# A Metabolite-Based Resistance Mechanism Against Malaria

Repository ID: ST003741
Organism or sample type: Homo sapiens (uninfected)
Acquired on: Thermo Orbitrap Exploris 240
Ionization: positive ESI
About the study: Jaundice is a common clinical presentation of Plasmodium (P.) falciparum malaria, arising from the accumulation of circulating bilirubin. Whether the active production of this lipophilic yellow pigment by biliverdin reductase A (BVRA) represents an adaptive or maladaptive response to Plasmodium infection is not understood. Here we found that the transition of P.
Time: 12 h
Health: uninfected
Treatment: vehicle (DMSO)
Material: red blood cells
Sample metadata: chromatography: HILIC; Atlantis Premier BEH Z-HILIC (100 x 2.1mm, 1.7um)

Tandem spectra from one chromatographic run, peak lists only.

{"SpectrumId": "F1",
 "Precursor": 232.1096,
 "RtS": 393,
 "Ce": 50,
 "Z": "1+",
 "peaks": [[60.054, 8], [132.865, 7], [158.025, 8], [232.110, 100]]}

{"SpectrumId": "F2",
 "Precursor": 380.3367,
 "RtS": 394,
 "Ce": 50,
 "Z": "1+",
 "peaks": [[75.870, 96], [80.329, 86], [92.066, 98], [182.926, 99], [193.215, 100]]}

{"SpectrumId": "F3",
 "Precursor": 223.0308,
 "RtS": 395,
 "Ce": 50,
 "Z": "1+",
 "peaks": [[59.964, 16], [119.992, 42], [163.010, 100], [223.031, 93]]}

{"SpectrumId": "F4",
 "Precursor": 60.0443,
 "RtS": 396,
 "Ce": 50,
 "peaks": [[42.034, 2], [43.018, 33], [57.854, 1], [60.044, 100]]}

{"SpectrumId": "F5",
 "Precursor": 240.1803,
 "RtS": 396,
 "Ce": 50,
 "peaks": [[58.065, 100], [62.049, 40], [120.819, 43], [144.120, 48]]}

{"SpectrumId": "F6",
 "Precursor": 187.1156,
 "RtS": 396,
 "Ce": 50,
 "peaks": [[54.082, 43], [71.003, 41], [118.967, 67], [119.975, 100]]}

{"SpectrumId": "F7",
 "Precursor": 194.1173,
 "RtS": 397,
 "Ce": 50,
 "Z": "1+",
 "peaks": [[58.065, 30], [107.049, 27], [135.044, 100], [155.048, 6], [194.118, 83]]}

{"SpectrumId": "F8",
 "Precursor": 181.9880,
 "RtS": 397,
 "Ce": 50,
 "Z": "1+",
 "peaks": [[50.276, 69], [60.529, 62], [80.185, 62], [87.277, 71], [96.972, 68], [103.676, 62], [139.123, 100], [167.502, 69], [177.976, 63]]}

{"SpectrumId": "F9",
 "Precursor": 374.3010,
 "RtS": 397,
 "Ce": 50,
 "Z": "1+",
 "peaks": [[72.271, 97], [94.088, 100], [131.484, 92], [176.874, 95]]}

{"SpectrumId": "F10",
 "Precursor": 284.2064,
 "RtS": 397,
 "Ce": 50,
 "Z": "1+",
 "peaks": [[79.187, 80], [94.393, 100], [94.423, 71], [104.979, 74], [153.907, 70]]}

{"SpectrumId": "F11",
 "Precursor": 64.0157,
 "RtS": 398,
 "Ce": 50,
 "peaks": [[55.526, 100]]}

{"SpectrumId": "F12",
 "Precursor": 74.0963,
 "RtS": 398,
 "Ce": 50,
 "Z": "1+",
 "peaks": [[46.065, 12], [74.096, 100]]}

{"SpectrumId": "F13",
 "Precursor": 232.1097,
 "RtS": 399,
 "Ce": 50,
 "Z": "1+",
 "peaks": [[57.531, 4], [61.820, 4], [74.433, 4], [85.647, 4], [95.783, 4], [103.103, 4], [119.167, 3], [232.110, 100]]}

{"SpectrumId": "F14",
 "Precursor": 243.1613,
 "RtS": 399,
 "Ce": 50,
 "peaks": [[58.065, 20], [84.080, 8], [107.128, 8], [110.137, 8], [198.104, 12], [231.754, 8], [243.160, 100]]}

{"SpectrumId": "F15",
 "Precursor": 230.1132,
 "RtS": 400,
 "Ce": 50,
 "peaks": [[58.065, 55], [60.081, 55], [70.065, 100], [71.068, 50], [142.087, 37], [143.090, 74], [230.114, 39]]}

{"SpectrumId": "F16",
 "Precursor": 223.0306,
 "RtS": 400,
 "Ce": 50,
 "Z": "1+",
 "peaks": [[66.512, 95], [70.327, 89], [85.913, 91], [107.743, 100]]}

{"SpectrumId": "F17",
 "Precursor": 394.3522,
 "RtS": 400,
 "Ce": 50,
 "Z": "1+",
 "peaks": [[52.964, 98], [61.770, 100], [77.339, 96], [165.273, 98]]}

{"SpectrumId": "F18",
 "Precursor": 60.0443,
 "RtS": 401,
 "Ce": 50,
 "peaks": [[42.034, 2], [43.018, 32], [45.247, 1], [60.044, 100]]}

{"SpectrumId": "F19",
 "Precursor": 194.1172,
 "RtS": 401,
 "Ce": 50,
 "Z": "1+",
 "peaks": [[58.065, 30], [105.139, 8], [107.049, 28], [135.044, 100], [194.118, 54]]}

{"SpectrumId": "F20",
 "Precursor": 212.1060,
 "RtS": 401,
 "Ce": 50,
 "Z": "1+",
 "peaks": [[58.065, 100], [84.028, 36], [168.069, 62]]}

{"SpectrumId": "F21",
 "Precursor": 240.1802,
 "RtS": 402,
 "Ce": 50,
 "peaks": [[50.256, 80], [53.910, 70], [58.065, 100], [82.338, 77], [124.416, 76], [183.230, 71], [201.675, 80]]}

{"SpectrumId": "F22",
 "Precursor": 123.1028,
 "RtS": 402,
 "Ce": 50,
 "peaks": [[59.068, 13], [76.094, 100], [80.050, 16]]}

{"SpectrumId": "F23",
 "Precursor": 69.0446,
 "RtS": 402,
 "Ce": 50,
 "peaks": [[41.719, 14], [44.171, 15], [54.421, 16], [60.759, 13], [69.045, 100]]}

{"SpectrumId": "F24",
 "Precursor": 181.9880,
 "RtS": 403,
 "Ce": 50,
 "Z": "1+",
 "peaks": [[94.535, 100]]}

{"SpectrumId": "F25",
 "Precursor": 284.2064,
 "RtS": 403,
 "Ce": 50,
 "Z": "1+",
 "peaks": [[94.709, 83], [106.496, 100], [136.473, 84], [152.974, 84], [189.717, 99]]}

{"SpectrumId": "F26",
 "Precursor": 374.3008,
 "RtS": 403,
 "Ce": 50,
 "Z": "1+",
 "peaks": [[156.943, 95], [165.885, 97], [183.777, 100], [340.350, 98]]}

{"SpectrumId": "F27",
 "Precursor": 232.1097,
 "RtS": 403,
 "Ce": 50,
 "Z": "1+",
 "peaks": [[59.197, 9], [78.987, 9], [95.613, 10], [157.318, 10], [232.110, 100]]}

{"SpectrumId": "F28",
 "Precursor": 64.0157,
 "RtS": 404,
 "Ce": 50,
 "peaks": [[58.228, 99], [59.405, 100]]}

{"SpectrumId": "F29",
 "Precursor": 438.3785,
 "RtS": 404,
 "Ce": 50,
 "peaks": [[89.060, 100], [107.861, 71], [203.441, 73], [293.232, 71]]}

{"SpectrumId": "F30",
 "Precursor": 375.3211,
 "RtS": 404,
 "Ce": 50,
 "peaks": [[79.010, 88], [84.978, 100], [139.867, 85], [196.776, 94]]}

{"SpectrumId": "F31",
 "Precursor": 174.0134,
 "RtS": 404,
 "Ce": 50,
 "peaks": [[47.851, 82], [82.627, 100], [102.721, 98], [120.710, 92], [156.502, 84], [168.124, 92]]}

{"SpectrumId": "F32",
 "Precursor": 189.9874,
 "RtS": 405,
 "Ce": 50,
 "peaks": [[50.844, 79], [53.971, 91], [60.667, 84], [86.067, 76], [112.758, 100]]}

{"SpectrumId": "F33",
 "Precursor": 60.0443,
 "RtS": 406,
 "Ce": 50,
 "peaks": [[42.034, 2], [43.018, 39], [60.044, 100]]}

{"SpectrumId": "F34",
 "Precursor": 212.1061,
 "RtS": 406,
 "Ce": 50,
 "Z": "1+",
 "peaks": [[58.065, 100], [117.895, 38], [168.070, 89], [175.048, 34]]}

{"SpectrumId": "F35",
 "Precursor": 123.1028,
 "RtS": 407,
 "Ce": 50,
 "peaks": [[59.068, 15], [76.094, 100], [80.050, 2], [123.103, 4]]}

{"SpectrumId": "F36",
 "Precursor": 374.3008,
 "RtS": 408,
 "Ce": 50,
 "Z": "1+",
 "peaks": [[69.730, 76], [77.722, 100], [79.129, 72], [126.844, 82], [344.871, 79]]}

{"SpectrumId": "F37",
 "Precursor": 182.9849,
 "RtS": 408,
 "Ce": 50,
 "peaks": [[55.596, 80], [57.014, 88], [67.767, 89], [72.635, 82], [74.454, 89], [92.792, 96], [151.723, 100]]}

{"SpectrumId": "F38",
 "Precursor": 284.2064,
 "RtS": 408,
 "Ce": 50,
 "peaks": [[59.436, 94], [69.075, 100]]}

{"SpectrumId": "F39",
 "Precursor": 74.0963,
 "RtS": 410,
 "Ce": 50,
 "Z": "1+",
 "peaks": [[46.065, 11], [74.096, 100]]}

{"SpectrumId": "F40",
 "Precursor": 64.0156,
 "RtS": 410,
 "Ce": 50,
 "peaks": [[42.363, 92], [42.618, 86], [49.417, 99], [61.773, 100]]}

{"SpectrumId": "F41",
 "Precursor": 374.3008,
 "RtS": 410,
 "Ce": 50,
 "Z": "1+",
 "peaks": [[53.335, 70], [64.226, 77], [133.241, 77], [157.254, 100], [307.531, 85]]}

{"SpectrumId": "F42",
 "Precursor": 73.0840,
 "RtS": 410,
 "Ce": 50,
 "peaks": [[56.058, 81], [73.084, 100]]}

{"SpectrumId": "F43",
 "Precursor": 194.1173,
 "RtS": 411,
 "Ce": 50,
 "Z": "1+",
 "peaks": [[58.065, 33], [70.065, 14], [82.965, 7], [88.076, 16], [107.049, 22], [118.088, 6], [131.085, 7], [132.102, 23], [135.044, 100], [150.113, 25], [194.118, 54]]}

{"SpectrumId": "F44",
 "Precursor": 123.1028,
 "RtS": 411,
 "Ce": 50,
 "peaks": [[59.068, 16], [76.094, 100], [80.049, 1], [123.103, 3]]}

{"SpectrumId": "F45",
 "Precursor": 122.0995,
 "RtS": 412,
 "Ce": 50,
 "peaks": [[58.065, 15], [59.067, 13], [75.091, 100], [76.094, 25], [122.097, 24]]}

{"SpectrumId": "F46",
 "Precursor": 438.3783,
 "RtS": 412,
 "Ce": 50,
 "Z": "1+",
 "peaks": [[59.520, 82], [74.650, 100], [77.650, 79], [95.143, 81], [196.748, 88], [219.995, 91], [230.845, 74], [259.778, 77]]}

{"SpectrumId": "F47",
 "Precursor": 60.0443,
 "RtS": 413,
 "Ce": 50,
 "peaks": [[42.034, 2], [43.018, 38], [56.082, 1], [60.044, 100]]}

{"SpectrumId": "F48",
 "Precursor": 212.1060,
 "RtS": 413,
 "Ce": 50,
 "peaks": [[58.065, 100], [138.986, 39], [150.958, 39], [168.068, 55]]}

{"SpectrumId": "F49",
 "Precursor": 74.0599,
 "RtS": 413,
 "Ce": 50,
 "peaks": [[46.065, 100], [74.060, 8]]}

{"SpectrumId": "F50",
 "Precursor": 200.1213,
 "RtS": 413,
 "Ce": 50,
 "peaks": [[60.081, 20], [126.024, 13], [140.107, 11], [141.048, 100]]}

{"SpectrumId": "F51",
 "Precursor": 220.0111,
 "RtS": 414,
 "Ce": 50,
 "peaks": [[119.947, 100], [177.180, 92], [182.138, 98], [188.040, 89]]}

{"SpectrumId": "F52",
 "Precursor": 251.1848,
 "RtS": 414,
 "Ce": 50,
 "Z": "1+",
 "peaks": [[50.863, 49], [59.049, 100], [82.053, 54], [166.232, 55], [204.997, 44]]}

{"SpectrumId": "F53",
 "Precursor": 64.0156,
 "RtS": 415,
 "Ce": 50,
 "peaks": [[45.524, 94], [51.654, 100], [52.929, 93]]}

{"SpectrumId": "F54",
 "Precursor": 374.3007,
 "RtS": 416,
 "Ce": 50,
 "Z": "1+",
 "peaks": [[55.076, 90], [58.730, 88], [75.342, 87], [87.893, 87], [178.426, 96], [287.987, 100]]}

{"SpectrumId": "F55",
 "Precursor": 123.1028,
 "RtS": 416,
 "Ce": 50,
 "peaks": [[59.068, 15], [76.094, 100], [80.049, 1], [123.103, 4]]}

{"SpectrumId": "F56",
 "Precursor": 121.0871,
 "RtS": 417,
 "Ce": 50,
 "peaks": [[46.412, 3], [59.262, 3], [59.820, 3], [61.581, 3], [63.785, 2], [68.861, 2], [74.078, 100], [121.087, 31]]}

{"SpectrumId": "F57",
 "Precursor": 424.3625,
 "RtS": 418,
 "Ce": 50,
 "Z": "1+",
 "peaks": [[62.084, 74], [89.060, 100], [228.776, 70], [255.952, 78]]}

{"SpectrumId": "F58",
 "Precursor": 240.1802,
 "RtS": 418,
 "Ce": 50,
 "peaks": [[52.339, 81], [58.065, 100], [132.004, 92], [132.016, 83]]}

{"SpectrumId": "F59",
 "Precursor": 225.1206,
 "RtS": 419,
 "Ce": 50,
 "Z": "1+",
 "peaks": [[79.426, 37], [107.902, 32], [149.587, 36], [225.123, 100]]}

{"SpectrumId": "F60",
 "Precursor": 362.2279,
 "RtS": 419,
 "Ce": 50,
 "peaks": [[51.522, 76], [143.222, 76], [160.097, 100], [266.707, 67], [353.407, 69]]}

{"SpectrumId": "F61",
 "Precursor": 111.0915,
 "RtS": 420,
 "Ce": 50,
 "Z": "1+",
 "peaks": [[70.065, 19], [111.092, 100]]}

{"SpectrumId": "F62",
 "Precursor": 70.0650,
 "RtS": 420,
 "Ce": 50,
 "peaks": [[61.521, 1], [70.065, 100]]}

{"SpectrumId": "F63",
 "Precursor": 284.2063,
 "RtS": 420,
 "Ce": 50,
 "peaks": [[56.603, 84], [72.851, 82], [75.576, 88], [86.405, 84], [89.027, 100], [101.408, 80], [155.044, 83]]}

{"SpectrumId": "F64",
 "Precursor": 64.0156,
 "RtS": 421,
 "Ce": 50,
 "peaks": [[41.640, 89], [49.843, 100]]}

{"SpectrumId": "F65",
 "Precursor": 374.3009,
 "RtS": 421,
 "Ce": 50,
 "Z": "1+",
 "peaks": [[98.401, 98], [150.387, 100], [198.146, 95]]}

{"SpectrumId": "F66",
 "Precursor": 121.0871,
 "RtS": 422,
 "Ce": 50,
 "peaks": [[74.078, 100], [121.087, 29]]}

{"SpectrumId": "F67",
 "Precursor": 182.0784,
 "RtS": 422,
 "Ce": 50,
 "peaks": [[139.123, 27], [182.078, 100]]}

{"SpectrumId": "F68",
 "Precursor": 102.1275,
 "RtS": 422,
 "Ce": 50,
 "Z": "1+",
 "peaks": [[74.097, 16], [102.128, 100]]}

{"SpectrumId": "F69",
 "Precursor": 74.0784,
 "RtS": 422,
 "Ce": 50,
 "peaks": [[46.065, 100]]}

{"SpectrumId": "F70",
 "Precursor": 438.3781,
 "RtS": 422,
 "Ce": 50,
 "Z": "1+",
 "peaks": [[53.792, 88], [80.752, 80], [100.481, 80], [101.267, 90], [122.579, 86], [228.317, 100], [292.086, 86], [374.750, 84]]}

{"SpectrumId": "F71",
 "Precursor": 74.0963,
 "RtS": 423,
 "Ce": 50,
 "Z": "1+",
 "peaks": [[46.065, 11], [74.096, 100]]}

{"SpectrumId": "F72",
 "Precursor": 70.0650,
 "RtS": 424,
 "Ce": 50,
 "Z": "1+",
 "peaks": [[68.049, 1], [70.065, 100]]}

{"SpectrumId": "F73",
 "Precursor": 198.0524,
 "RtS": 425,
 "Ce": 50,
 "peaks": [[50.811, 63], [63.274, 65], [66.420, 66], [71.982, 64], [99.807, 63], [109.510, 68], [166.027, 67], [198.054, 100]]}

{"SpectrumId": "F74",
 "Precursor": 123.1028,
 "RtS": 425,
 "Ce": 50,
 "peaks": [[41.940, 6], [59.068, 21], [74.079, 25], [76.094, 100], [80.050, 23]]}
